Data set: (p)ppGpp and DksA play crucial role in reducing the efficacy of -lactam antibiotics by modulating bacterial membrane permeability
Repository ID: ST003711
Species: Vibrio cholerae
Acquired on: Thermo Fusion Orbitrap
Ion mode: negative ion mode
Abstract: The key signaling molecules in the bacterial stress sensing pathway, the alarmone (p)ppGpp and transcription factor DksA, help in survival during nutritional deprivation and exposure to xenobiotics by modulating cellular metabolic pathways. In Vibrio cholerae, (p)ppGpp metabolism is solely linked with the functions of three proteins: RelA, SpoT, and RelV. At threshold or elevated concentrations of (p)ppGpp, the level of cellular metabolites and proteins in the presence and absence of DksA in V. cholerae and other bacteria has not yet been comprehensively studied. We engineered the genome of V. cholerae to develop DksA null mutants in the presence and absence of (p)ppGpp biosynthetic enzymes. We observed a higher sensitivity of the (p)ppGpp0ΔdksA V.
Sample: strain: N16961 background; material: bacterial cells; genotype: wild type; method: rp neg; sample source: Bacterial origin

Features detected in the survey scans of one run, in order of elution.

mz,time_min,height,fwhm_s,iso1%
155.035,4.48,3.5e3,48,-
442.894,4.48,3.4e3,14,-
104.928,4.48,3.4e3,50,-
233.861,4.48,2.8e3,18,-
165.032,4.51,3.3e4,7,-
446.072,4.51,1.1e4,9,-
112.040,4.51,4.8e3,71,-
204.957,4.51,4.0e3,35,-
258.819,4.51,3.8e3,18,-
228.963,4.51,2.9e3,23,-
180.034,4.51,2.6e3,21,-
191.946,4.53,3.0e4,142,-
277.060,4.53,2.9e4,5,-
91.014,4.53,1.5e4,27,-
442.053,4.53,5.7e3,35,-
297.901,4.53,4.8e3,23,-
172.958,4.53,3.8e3,25,-
403.879,4.53,3.8e3,28,-
141.019,4.53,3.6e3,55,-
112.004,4.53,3.2e3,30,-
182.955,4.53,3.1e3,19,-
158.082,4.56,1.6e4,328,-
806.343,4.56,1.6e4,7,-
227.967,4.56,4.5e3,37,-
428.871,4.56,3.9e3,12,-
307.896,4.56,3.8e3,34,-
126.020,4.56,3.3e3,12,-
382.551,4.59,1.6e4,21,40
146.961,4.59,1.4e4,19,-
409.006,4.59,8.3e3,18,-
114.990,4.59,7.1e3,35,-
240.911,4.59,6.0e3,18,-
196.944,4.59,5.6e3,111,-
327.859,4.59,5.3e3,340,-
263.956,4.59,4.2e3,76,-
225.927,4.59,3.4e3,19,-
288.937,4.59,3.2e3,53,-
275.906,4.62,1.2e4,74,-
179.035,4.62,1.0e4,12,-
91.235,4.62,7.3e3,16,-
582.881,4.62,5.5e3,21,-
507.876,4.62,4.4e3,41,-
220.845,4.62,3.8e3,14,-
164.035,4.62,3.0e3,18,-
181.977,4.62,3.0e3,14,-
523.168,4.65,2.8e4,7,31
112.999,4.65,1.8e4,163,-
524.849,4.65,5.0e3,25,-
325.907,4.65,4.9e3,25,-
332.922,4.65,4.2e3,67,-
257.959,4.65,4.1e3,23,-
213.873,4.65,3.7e3,19,-
342.878,4.65,2.9e3,12,-
244.130,4.68,5.4e3,14,-
102.028,4.68,3.9e3,11,-
309.857,4.68,3.7e3,23,-
333.865,4.68,3.1e3,16,-
159.986,4.68,2.9e3,12,-
391.888,4.68,2.6e3,18,-
150.983,4.71,1.4e4,181,-
209.067,4.71,9.0e3,65,-
602.672,4.71,8.9e3,11,39
240.903,4.71,4.0e3,48,-
592.836,4.71,3.9e3,14,-
305.861,4.71,3.8e3,16,-
492.805,4.71,3.4e3,23,-
313.938,4.71,2.9e3,12,-
102.933,4.71,2.8e3,34,-
101.934,4.71,2.8e3,21,-
232.859,4.71,2.6e3,9,-
172.868,4.74,1.8e4,317,-
148.919,4.74,8.0e3,78,-
113.061,4.74,5.6e3,87,-
511.853,4.74,4.0e3,23,-
391.897,4.74,3.4e3,18,-
146.987,4.74,3.3e3,30,-
146.046,4.74,3.1e3,23,-
258.146,4.77,2.6e4,7,-
588.690,4.77,6.9e3,11,-
244.986,4.77,5.2e3,67,-
231.944,4.77,4.7e3,27,-
193.035,4.77,4.4e3,112,-
424.818,4.77,4.3e3,39,-
387.115,4.77,4.2e3,35,-
85.029,4.77,3.9e3,81,-
418.916,4.77,2.9e3,11,-
561.540,4.80,8.2e3,18,-
324.943,4.80,5.6e3,264,-
168.949,4.80,4.7e3,99,-
246.965,4.80,4.6e3,41,-
442.894,4.80,4.4e3,9,-
253.827,4.80,3.8e3,21,-
537.900,4.80,3.8e3,16,-
195.855,4.80,3.2e3,11,-
588.898,4.80,3.1e3,23,-
436.878,4.80,2.8e3,14,-
535.085,4.83,2.3e4,11,-
203.056,4.83,6.6e3,7,-
535.586,4.83,6.6e3,11,-
149.024,4.83,5.3e3,55,-
